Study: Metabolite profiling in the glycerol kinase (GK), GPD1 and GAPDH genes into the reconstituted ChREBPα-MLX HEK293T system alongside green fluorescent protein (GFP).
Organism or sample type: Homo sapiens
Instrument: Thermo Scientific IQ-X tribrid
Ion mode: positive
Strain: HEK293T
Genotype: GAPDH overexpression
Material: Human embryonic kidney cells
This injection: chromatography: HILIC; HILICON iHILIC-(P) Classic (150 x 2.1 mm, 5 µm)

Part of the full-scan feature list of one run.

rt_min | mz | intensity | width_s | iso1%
1.49 | 251.128 | 9.2e5 | 6 | -
1.49 | 331.205 | 7.6e5 | 6 | 33
1.49 | 271.079 | 7.1e5 | 4 | -
1.49 | 269.211 | 6.6e5 | 6 | -
1.52 | 243.159 | 1.1e6 | 6 | -
1.54 | 183.102 | 4.6e6 | 7 | 9
1.54 | 220.133 | 1.2e6 | 6 | -
1.54 | 241.143 | 9.2e5 | 9 | 13
1.57 | 766.538 | 1.5e6 | 6 | 47
1.57 | 750.543 | 1.3e6 | 6 | 46
1.57 | 724.528 | 1.2e6 | 6 | 46
1.57 | 276.144 | 1.2e6 | 7 | -
1.57 | 748.528 | 9.8e5 | 6 | 53
1.57 | 744.554 | 8.5e5 | 6 | 46
1.57 | 248.149 | 8.4e5 | 6 | -
1.57 | 790.538 | 6.9e5 | 6 | 49
1.57 | 194.118 | 6.2e5 | 7 | -
1.59 | 234.134 | 1.1e6 | 6 | -
1.59 | 716.523 | 8.2e5 | 6 | 45
1.59 | 245.186 | 6.6e5 | 6 | -
1.61 | 114.066 | 2.7e6 | 39 | 4
1.61 | 171.149 | 2.1e6 | 37 | 10
1.61 | 199.181 | 1.2e6 | 6 | 12
1.64 | 128.954 | 5.1e6 | 9 | -
1.64 | 393.287 | 1.4e6 | 4 | -
1.64 | 226.180 | 1.0e6 | 6 | -
1.64 | 144.928 | 1.0e6 | 7 | -
1.64 | 244.191 | 8.2e5 | 6 | -
1.64 | 581.309 | 6.2e5 | 6 | -
1.66 | 431.095 | 1.0e6 | 6 | -
1.66 | 376.260 | 9.7e5 | 6 | -
1.69 | 267.159 | 1.1e6 | 10 | 16
1.69 | 832.585 | 9.6e5 | 7 | 54
1.69 | 281.150 | 8.2e5 | 7 | -
1.69 | 834.600 | 8.1e5 | 7 | 50
1.69 | 325.201 | 6.9e5 | 10 | -
1.69 | 255.159 | 6.2e5 | 15 | -
1.71 | 786.601 | 1.7e7 | 7 | 51
1.71 | 784.585 | 4.3e6 | 7 | 49
1.71 | 782.569 | 3.1e6 | 7 | 49
1.71 | 808.584 | 2.4e6 | 7 | 52
1.71 | 810.599 | 1.6e6 | 6 | 46
1.71 | 806.569 | 1.5e6 | 6 | 47
1.71 | 794.605 | 1.2e6 | 7 | 48
1.71 | 253.143 | 1.2e6 | 12 | 12
1.71 | 239.128 | 1.1e6 | 10 | 15
1.71 | 768.590 | 1.1e6 | 7 | 50
1.71 | 770.605 | 1.0e6 | 7 | 48
1.71 | 772.621 | 1.0e6 | 7 | 50
1.71 | 792.590 | 9.4e5 | 7 | 59
1.71 | 302.196 | 8.5e5 | 7 | -
1.71 | 780.553 | 7.9e5 | 9 | 49
1.71 | 766.574 | 7.7e5 | 7 | 44
1.71 | 774.599 | 7.0e5 | 7 | 45
1.71 | 141.091 | 6.4e5 | 15 | -
1.74 | 732.554 | 3.8e7 | 6 | 44
1.74 | 760.584 | 3.3e7 | 7 | 44
1.74 | 758.569 | 2.0e7 | 6 | 46
1.74 | 730.538 | 5.5e6 | 7 | 45
1.74 | 718.574 | 4.8e6 | 6 | 42
1.74 | 274.165 | 3.5e6 | 6 | 14
1.74 | 746.569 | 3.0e6 | 6 | 43
1.74 | 746.606 | 3.0e6 | 7 | 48
1.74 | 744.590 | 2.5e6 | 7 | 48
1.74 | 272.149 | 1.9e6 | 6 | -
1.74 | 772.585 | 1.4e6 | 7 | 50
1.74 | 718.538 | 1.4e6 | 7 | 45
1.74 | 716.559 | 1.4e6 | 6 | 49
1.74 | 756.553 | 1.4e6 | 6 | 47
1.74 | 211.133 | 1.3e6 | 10 | -
1.74 | 309.227 | 1.2e6 | 4 | -
1.74 | 744.554 | 9.0e5 | 6 | 51
1.74 | 246.170 | 8.8e5 | 6 | -
1.74 | 229.143 | 8.0e5 | 9 | -
1.74 | 213.112 | 7.3e5 | 9 | -
1.74 | 165.091 | 7.2e5 | 9 | -
1.74 | 690.543 | 7.0e5 | 7 | -
1.74 | 692.559 | 7.0e5 | 7 | 50
1.74 | 742.575 | 7.0e5 | 7 | 50
1.74 | 193.122 | 6.9e5 | 12 | -
1.74 | 720.552 | 6.9e5 | 7 | 44
1.74 | 285.170 | 6.7e5 | 12 | -
1.74 | 84.509 | 6.4e5 | 7 | -
1.74 | 269.175 | 6.3e5 | 13 | 19
1.76 | 704.523 | 8.0e6 | 7 | 41
1.76 | 706.538 | 7.0e6 | 7 | 40
1.76 | 678.507 | 4.5e6 | 6 | 42
1.76 | 208.064 | 3.8e6 | 7 | 7
1.76 | 123.080 | 1.7e6 | 16 | 10
1.76 | 269.138 | 1.7e6 | 9 | 13
1.76 | 260.149 | 1.6e6 | 6 | -
1.76 | 288.181 | 1.3e6 | 7 | -
1.76 | 255.123 | 1.2e6 | 7 | -
1.76 | 776.580 | 1.0e6 | 6 | 42
1.76 | 286.165 | 9.1e5 | 7 | -
1.76 | 754.537 | 8.6e5 | 9 | 42
1.76 | 271.154 | 8.3e5 | 9 | -
1.76 | 332.207 | 8.0e5 | 9 | 15
1.76 | 81.394 | 6.6e5 | 7 | -
1.76 | 111.080 | 6.5e5 | 13 | -
1.76 | 692.522 | 6.2e5 | 6 | -
1.79 | 251.185 | 2.6e6 | 6 | -
1.79 | 97.065 | 2.3e6 | 13 | 6
1.79 | 328.197 | 1.4e6 | 4 | 19
1.79 | 209.117 | 1.4e6 | 7 | 14
1.79 | 318.191 | 1.2e6 | 9 | 14
1.79 | 283.154 | 1.1e6 | 12 | 18
1.79 | 223.133 | 1.1e6 | 9 | 13
1.79 | 197.117 | 8.3e5 | 13 | 13
1.79 | 139.075 | 8.2e5 | 13 | -
1.79 | 153.091 | 7.8e5 | 15 | -
1.79 | 234.134 | 7.8e5 | 6 | -
1.79 | 179.107 | 7.4e5 | 15 | -
1.79 | 257.138 | 7.2e5 | 12 | -
1.79 | 251.139 | 7.2e5 | 6 | 22
1.79 | 137.096 | 6.6e5 | 15 | -
1.79 | 121.101 | 6.6e5 | 16 | -
1.81 | 290.160 | 6.9e6 | 6 | 13
1.81 | 169.086 | 2.6e6 | 7 | 9
1.81 | 227.128 | 1.6e6 | 12 | 14
1.81 | 262.165 | 7.6e5 | 12 | -
1.81 | 195.138 | 7.5e5 | 15 | -
1.81 | 245.138 | 6.4e5 | 12 | -
1.83 | 183.102 | 3.0e6 | 7 | 10
1.83 | 304.176 | 2.2e6 | 7 | 14
1.83 | 241.144 | 1.9e6 | 9 | 12
1.83 | 115.075 | 1.9e6 | 13 | 6
1.83 | 355.064 | 1.5e6 | 6 | 20
1.83 | 155.107 | 1.3e6 | 12 | 8
1.83 | 276.181 | 1.2e6 | 6 | -
1.83 | 348.202 | 1.0e6 | 6 | -
1.83 | 287.149 | 6.5e5 | 7 | -
1.83 | 95.086 | 6.5e5 | 15 | -
1.83 | 259.154 | 6.3e5 | 7 | -
1.86 | 703.575 | 1.9e6 | 6 | 47
1.86 | 701.560 | 1.4e6 | 6 | 37
1.86 | 185.081 | 1.3e6 | 6 | -
1.86 | 209.139 | 8.7e5 | 4 | -
1.86 | 267.134 | 7.1e5 | 6 | -
1.86 | 464.314 | 6.3e5 | 6 | 31
1.88 | 193.144 | 1.3e6 | 6 | -
1.88 | 438.299 | 1.3e6 | 7 | 23
1.88 | 152.071 | 1.2e6 | 13 | 8
1.88 | 260.167 | 1.1e6 | 9 | -
1.88 | 482.325 | 7.2e5 | 7 | 24
1.88 | 502.293 | 7.1e5 | 7 | 31
1.91 | 480.309 | 2.2e6 | 7 | 25
1.91 | 212.056 | 1.2e6 | 7 | -
1.91 | 124.087 | 8.5e5 | 10 | -
1.91 | 98.071 | 7.6e5 | 20 | -
1.93 | 388.255 | 1.1e6 | 6 | -
1.96 | 344.228 | 5.5e6 | 6 | 15
1.96 | 454.293 | 1.1e6 | 6 | 23
1.96 | 327.202 | 9.0e5 | 6 | -
1.96 | 292.176 | 8.8e5 | 7 | -
1.96 | 219.113 | 8.7e5 | 6 | -
1.98 | 235.118 | 1.6e6 | 6 | -
1.98 | 270.155 | 1.2e6 | 6 | -
1.98 | 253.128 | 1.2e6 | 6 | -
1.98 | 550.387 | 6.2e5 | 7 | 31
2.01 | 300.202 | 1.8e7 | 6 | 13
2.01 | 283.175 | 1.1e7 | 6 | 13
2.01 | 196.097 | 2.5e6 | 6 | -
2.01 | 434.340 | 6.7e5 | 8 | -
2.03 | 239.149 | 4.4e7 | 6 | 11
2.03 | 256.176 | 1.3e7 | 6 | 11
2.03 | 524.371 | 3.3e6 | 6 | 30
2.03 | 283.123 | 1.9e6 | 6 | 12
2.03 | 480.345 | 1.2e6 | 6 | 24
2.03 | 261.131 | 6.2e5 | 6 | -
2.06 | 522.356 | 1.3e7 | 6 | 28
2.06 | 314.181 | 3.9e6 | 8 | 13
2.06 | 191.091 | 1.7e6 | 6 | -
2.06 | 297.155 | 1.4e6 | 8 | 12
2.06 | 544.339 | 1.0e6 | 8 | 31
2.06 | 510.392 | 7.7e5 | 6 | 33
2.06 | 226.129 | 6.6e5 | 6 | -
2.08 | 508.376 | 8.0e5 | 6 | 33
2.11 | 195.123 | 9.4e7 | 6 | 9
2.11 | 496.340 | 1.3e7 | 8 | 27
2.11 | 212.149 | 6.6e6 | 6 | -
2.11 | 133.086 | 5.2e6 | 6 | 6
2.11 | 177.112 | 2.4e6 | 6 | 10
2.11 | 148.043 | 2.4e6 | 8 | 6
2.11 | 217.105 | 1.5e6 | 6 | -
2.11 | 233.079 | 9.7e5 | 6 | -
2.11 | 300.290 | 9.2e5 | 9 | 20
2.11 | 534.296 | 6.2e5 | 8 | 27
2.13 | 138.091 | 4.7e6 | 6 | 8
2.13 | 494.324 | 4.6e6 | 6 | 25
2.13 | 482.361 | 4.2e6 | 6 | 28
2.13 | 144.066 | 3.4e6 | 6 | 6
2.13 | 114.066 | 1.9e6 | 12 | -
2.13 | 176.038 | 1.3e6 | 8 | 6
2.16 | 468.309 | 3.4e6 | 6 | 25
2.16 | 229.155 | 2.8e6 | 9 | 12
2.18 | 253.128 | 7.1e6 | 6 | 10
2.18 | 270.155 | 4.4e6 | 6 | 11
2.18 | 326.208 | 8.9e5 | 9 | 15
2.21 | 151.097 | 3.3e7 | 6 | 7
